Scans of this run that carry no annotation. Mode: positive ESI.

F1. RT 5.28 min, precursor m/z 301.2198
107.0894	20
109.1030	27
169.1035	22
173.1318	19
175.1489	21
206.1259	18
215.1708	15
255.2267	17
256.2144	34
257.2260	20
268.2648	22
283.2593	22
285.1941	25
301.2158	100

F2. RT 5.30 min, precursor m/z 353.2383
99.0810	16
107.0867	46
111.1187	19
167.1087	100
193.1213	13
236.2348	13
254.1997	13
271.2119	14
273.2218	18
307.2290	39
317.2091	16
319.2244	26
334.2075	14
337.2410	18

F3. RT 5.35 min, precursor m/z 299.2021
133.1012	22
147.1032	10
166.0817	11
169.1075	10
171.1193	9
199.1448	9
211.1463	23
213.1624	10
221.1293	12
243.1298	9
253.1940	100
254.1967	31
257.2473	13
299.2047	93

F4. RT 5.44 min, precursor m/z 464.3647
175.0983	17
177.1151	19
193.0520	12
199.0384	23
214.0768	17
226.2166	100
227.2252	37
313.1742	12
420.3342	14
420.3852	12
431.2950	12
448.2021	13
461.2142	15
462.3343	17

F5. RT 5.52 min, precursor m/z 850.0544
117.0893	12
173.0114	12
247.9313	15
248.9123	11
318.1528	10
321.1490	16
399.1675	14
451.9543	12
463.2541	12
668.0685	16
736.7892	11
808.0057	100
809.0009	21
850.0507	15

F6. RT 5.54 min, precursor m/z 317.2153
121.0985	44
161.1346	37
205.1223	56
215.1432	51
243.2113	100
253.1959	58
254.1963	87
262.1317	39
271.2058	85
273.2289	47
298.1470	38
299.2131	49
299.2382	47
301.2221	71

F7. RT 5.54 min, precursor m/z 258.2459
149.0445	18
149.1361	14
177.9895	14
215.1273	19
239.2019	6
239.2392	27
240.2363	9
247.1181	8
258.2446	100

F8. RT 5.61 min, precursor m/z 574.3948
199.1675	2
217.1009	4
256.1120	3
314.0687	3
337.2294	2
340.0290	2
371.1626	2
371.2434	3
433.2643	3
524.2078	2
531.3525	2
565.5040	2
572.4268	4
574.3889	100

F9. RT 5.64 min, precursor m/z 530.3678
103.0779	8
165.1260	9
211.1300	7
215.1221	10
231.1143	8
244.1455	9
323.2047	8
364.7246	7
376.2301	7
469.8031	7
483.0819	7
512.2756	13
528.5962	7
530.3671	100

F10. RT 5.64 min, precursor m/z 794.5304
289.2194	10
299.0759	9
309.1958	11
404.3283	14
517.1541	13
699.1545	10
700.9722	9
705.8007	9
706.4832	10
790.5581	11
792.4449	8
792.4890	11
792.5661	13
794.5281	100

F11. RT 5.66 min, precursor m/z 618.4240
218.8935	11
227.9336	12
244.9275	12
254.9221	8
287.9450	9
317.8654	8
393.9584	8
408.2320	8
473.3210	8
557.1465	8
558.0198	7
615.2614	8
616.1902	8
618.4174	100

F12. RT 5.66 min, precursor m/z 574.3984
87.0817	58
133.0918	100
187.1202	70
261.1490	58
283.1816	57
319.9839	61
371.2221	65
423.8467	57
427.0209	87
476.0424	57
493.8968	72
530.7824	57
557.4410	83
572.5189	57

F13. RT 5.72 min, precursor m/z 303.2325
91.0549	47
109.1014	10
123.1119	16
135.1197	7
147.1030	6
149.1352	8
199.1486	6
201.1626	13
212.2077	6
212.2371	100
213.2373	11
257.2311	20
301.2133	8
303.2359	54

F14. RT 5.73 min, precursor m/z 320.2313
89.0625	22
123.0849	20
125.1345	15
133.0906	15
147.1220	22
162.1326	14
173.1310	18
191.1406	21
201.1581	15
255.2121	70
273.2291	29
274.2166	18
318.2153	22
320.2315	100

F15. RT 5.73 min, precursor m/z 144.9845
103.9594	14
116.9731	18
121.9643	63
122.0296	20
131.9619	55
144.9850	100

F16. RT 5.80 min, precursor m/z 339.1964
98.9901	24
159.0213	23
204.1421	24
245.2179	19
249.0728	15
295.2093	14
296.2600	23
306.2898	11
320.1912	18
323.1805	18
337.1250	12
337.1693	10
339.1971	100

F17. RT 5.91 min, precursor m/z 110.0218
81.9398	19
89.5085	38
98.5124	100
99.0135	27

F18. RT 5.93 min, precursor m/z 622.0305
224.0115	4
230.9736	4
269.9386	4
320.1938	4
331.9587	8
373.0113	4
413.9657	5
499.3451	6
500.3654	5
540.0137	5
619.3110	100
620.3116	51
620.3730	6
622.0317	97

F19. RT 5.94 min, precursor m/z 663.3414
175.0965	3
179.1526	3
319.2233	4
341.2105	31
342.2122	42
343.2162	9
382.2328	3
383.2401	6
543.3873	16
544.3865	4
561.3930	4
660.4933	13
661.4955	4
663.3356	100

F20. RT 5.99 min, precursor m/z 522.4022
212.2395	3
240.2320	100
241.2364	11
478.3712	14
479.3706	6
522.3992	60

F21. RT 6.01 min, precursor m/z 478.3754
212.2377	5
240.2317	100
241.2361	13
399.3051	6
400.3114	4
434.3481	9
450.3723	4
478.3746	56

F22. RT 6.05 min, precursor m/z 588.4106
87.0415	10
115.1124	9
133.0846	8
175.0975	10
188.1292	9
228.1224	16
291.1617	11
336.2606	8
338.2623	9
383.2647	13
509.4121	8
529.3370	8
580.3173	9
588.4103	100

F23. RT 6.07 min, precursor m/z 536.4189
89.0593	10
133.0848	5
227.1934	4
228.1238	4
254.2483	100
255.2509	11
272.1614	4
479.3058	7
492.3887	14
492.4289	5
493.3218	8
495.2278	6
505.2354	4
534.6094	4

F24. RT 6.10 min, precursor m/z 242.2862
201.1814	9
242.2853	100

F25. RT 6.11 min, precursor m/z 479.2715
130.0875	5
191.1342	4
202.1025	6
261.1657	5
269.1754	7
271.1769	5
355.2872	14
399.3070	100
400.3104	32
421.2046	5
435.2403	7
437.1684	10
440.1700	6
476.2969	6

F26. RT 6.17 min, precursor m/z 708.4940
101.1199	12
133.0861	14
233.1928	13
277.2228	20
323.1104	11
392.2477	11
501.2430	18
527.4125	11
560.4051	21
589.9406	11
627.3105	11
705.4293	12
706.9772	11
708.4941	100

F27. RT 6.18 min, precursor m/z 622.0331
133.0901	6
196.0822	5
254.9245	4
277.2153	5
289.9373	5
305.2209	3
443.3297	3
473.3619	4
475.9814	5
477.9936	6
539.9942	5
619.3257	4
620.4372	29
622.0275	100

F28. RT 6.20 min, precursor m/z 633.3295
117.0967	2
203.1255	2
219.1316	2
317.1942	2
399.9407	2
499.3126	2
513.3762	17
514.3768	5
553.3584	2
553.4243	7
554.3778	2
554.4398	3
630.8785	2
633.3233	100

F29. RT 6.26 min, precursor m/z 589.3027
133.0870	3
177.1103	9
189.1279	4
227.2381	4
256.8578	4
315.2856	4
327.2009	6
397.3078	4
456.2364	5
469.3365	4
508.2863	4
509.4062	27
510.4096	13
589.3003	100

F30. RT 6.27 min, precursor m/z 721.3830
89.0620	2
598.4838	3
601.4294	12
602.4285	5
619.4310	3
620.4604	2
621.4479	3
622.4457	2
641.4780	5
674.7282	2
718.4370	2
718.5439	2
719.5302	3
721.3772	100

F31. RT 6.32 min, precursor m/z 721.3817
133.0879	5
177.1086	2
291.2337	2
598.4963	2
601.4295	10
602.4293	3
619.4327	3
620.4363	4
621.4426	3
641.4202	2
641.4851	5
642.4961	2
663.4320	4
721.3775	100

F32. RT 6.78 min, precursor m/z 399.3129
99.0721	40
125.1306	34
175.0853	45
205.1610	31
218.2032	28
235.1478	29
235.2127	28
274.2500	30
323.3016	32
341.2845	100
345.1765	41
359.7159	32
360.3044	31
383.3697	35

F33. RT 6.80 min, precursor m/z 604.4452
130.1203	21
167.1103	23
232.0477	18
261.2242	34
305.2475	30
323.2148	20
329.1779	18
447.2626	18
450.2613	31
465.2406	16
559.8457	17
587.4308	20
602.0416	20
604.4363	100

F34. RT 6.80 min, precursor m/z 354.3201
95.0175	38
103.0423	27
113.0814	20
117.1243	26
121.0664	16
147.0847	19
159.1279	23
228.1225	31
310.3557	24
313.2899	40
331.2975	87
332.3041	27
352.3542	21
354.3155	100

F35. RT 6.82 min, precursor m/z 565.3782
115.0722	40
131.1069	38
148.0509	39
177.1143	52
205.1487	66
253.1491	39
288.2509	50
307.0847	37
435.2883	46
495.1106	40
562.3699	61
562.8672	100
563.3821	62
563.8515	37

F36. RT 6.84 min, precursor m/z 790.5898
96.0584	12
133.0959	10
175.1024	11
177.1170	28
207.1397	9
227.1865	11
265.1686	11
342.1220	12
441.2666	10
472.3089	13
591.3634	26
592.3644	11
767.8176	10
790.5944	100

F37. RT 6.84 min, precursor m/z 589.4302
131.1096	4
155.9932	5
294.7918	5
347.7394	5
393.3113	4
469.1944	4
487.1771	4
505.2466	4
507.2988	4
508.7125	5
586.3118	4
586.4155	4
586.6801	4
589.4277	100

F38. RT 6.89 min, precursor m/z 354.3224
101.0443	11
129.0654	7
154.1059	8
228.1200	5
249.2243	8
285.2445	5
313.2921	8
314.2921	7
325.0642	9
331.3047	48
332.3139	9
336.3068	7
352.3892	5
354.3186	100

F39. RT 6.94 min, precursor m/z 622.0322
87.0531	4
161.1178	3
189.9145	4
227.9278	4
249.1067	3
287.2160	4
393.8000	4
413.9772	5
415.9701	3
419.3464	3
477.9764	3
619.4372	45
620.4366	14
622.0301	100

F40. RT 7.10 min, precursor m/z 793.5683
133.0901	2
207.1217	1
230.2219	2
284.0242	1
333.2910	1
387.2342	1
391.1328	1
584.5954	1
663.3728	1
732.4788	2
774.1417	1
790.6154	1
791.5114	1
793.5648	100

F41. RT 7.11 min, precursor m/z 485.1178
82.9458	79
131.0689	87
160.0470	81
199.0938	96
224.0644	66
257.2491	86
263.1937	100
283.1689	72
298.0919	85
301.9243	66
329.2438	83
366.7593	81
423.3175	67
482.3136	100

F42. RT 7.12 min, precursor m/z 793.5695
103.0777	2
133.0805	2
210.0755	2
347.2325	2
476.3633	2
487.1171	2
492.3160	2
495.2190	2
560.2943	3
627.2079	2
642.8040	2
732.9413	2
790.5495	2
793.5613	100

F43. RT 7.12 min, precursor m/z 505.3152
124.0806	6
133.0891	5
141.1687	5
171.1821	4
185.1879	6
191.1137	4
250.1710	4
284.2648	4
309.1890	4
417.2469	5
440.1466	4
503.3376	35
503.5325	4
505.3135	100

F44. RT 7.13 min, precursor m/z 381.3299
127.0238	13
159.1271	4
351.4248	3
363.3446	10
365.2929	14
379.2187	10
379.2578	12
381.3318	100

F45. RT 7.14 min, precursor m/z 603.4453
91.0756	3
101.0611	2
109.0149	2
199.1145	3
228.1250	3
239.1482	3
302.0980	3
333.3041	3
416.2564	4
450.3207	4
523.4167	2
573.7985	3
600.4651	3
603.4420	100

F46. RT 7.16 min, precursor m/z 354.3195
111.0371	6
111.1198	6
111.1340	6
117.0764	11
144.0843	6
228.1128	6
272.8929	6
307.2267	6
313.2913	16
331.3018	59
332.3084	12
333.3051	6
338.3422	18
354.3203	100

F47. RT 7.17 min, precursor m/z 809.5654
88.0471	8
195.1199	8
207.0176	8
210.1131	13
235.1683	8
371.1639	8
408.2294	8
425.9173	8
496.3317	7
632.3462	8
649.3837	7
681.3696	9
807.5657	24
809.5586	100

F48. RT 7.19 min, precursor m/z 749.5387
171.1711	2
193.1939	2
231.2270	2
313.1752	2
374.9417	2
405.1985	2
413.6853	2
498.9932	2
577.3563	2
595.3679	2
677.4296	2
691.3884	3
747.4886	3
749.5392	100

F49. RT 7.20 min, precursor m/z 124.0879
123.9669	27
124.0324	29
124.0863	100

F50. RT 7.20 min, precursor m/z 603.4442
158.1218	8
206.1483	6
221.1499	6
225.2556	6
302.2015	7
317.0630	6
326.1656	8
478.3011	9
513.3727	6
523.4228	22
524.4247	6
601.3820	8
601.4257	6
603.4396	100

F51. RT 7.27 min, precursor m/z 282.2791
83.0868	82
111.1184	73
174.1320	81
207.2013	59
223.2401	78
225.2611	100
226.1897	76
243.2301	56
264.1899	60
265.1400	71
265.2608	61

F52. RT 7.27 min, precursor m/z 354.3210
75.0275	11
77.0073	10
99.0654	17
101.0418	9
113.0748	9
129.0738	9
170.0986	9
229.1215	11
299.1877	10
313.2871	15
314.2984	21
331.3029	56
352.3182	11
354.3168	100

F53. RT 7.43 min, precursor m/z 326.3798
263.8932	3
268.0984	4
310.3114	3
315.0969	3
322.7399	2
324.3283	7
326.3786	100

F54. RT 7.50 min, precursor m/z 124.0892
123.0926	61
123.9492	13
123.9678	18
124.0400	21
124.0896	100
124.1396	5

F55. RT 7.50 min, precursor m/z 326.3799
99.0623	4
198.8608	6
216.1110	7
281.1185	6
304.1870	1
324.3197	6
326.3778	100

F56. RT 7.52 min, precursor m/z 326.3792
98.9864	9
245.8840	5
284.9143	9
285.2728	3
314.1226	2
324.3193	9
326.3776	100

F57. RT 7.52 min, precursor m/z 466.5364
127.1471	3
178.0050	5
180.8731	3
228.1187	3
239.9379	3
296.3268	5
300.3533	5
313.7580	3
351.2296	3
385.1719	4
401.2502	4
421.3042	3
425.3054	4
466.5360	100

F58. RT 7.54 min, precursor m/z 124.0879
112.2281	2
124.0873	100

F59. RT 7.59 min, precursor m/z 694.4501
89.0580	2
133.0859	7
134.0919	4
161.1160	3
177.1170	4
210.1118	2
236.9997	3
364.2882	2
439.3180	3
683.9638	3
691.4951	20
691.9726	18
692.4850	31
694.4500	100

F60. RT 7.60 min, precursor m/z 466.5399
115.0841	4
175.1322	5
183.0438	3
185.2049	6
215.2504	4
226.2147	3
298.3465	17
300.0754	3
386.2563	4
422.8983	4
428.9677	3
442.2248	5
464.3058	3
466.5339	100

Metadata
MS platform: maXis
Preparation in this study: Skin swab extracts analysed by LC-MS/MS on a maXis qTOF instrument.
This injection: run type: pooled QC
Dataset: skin swabs
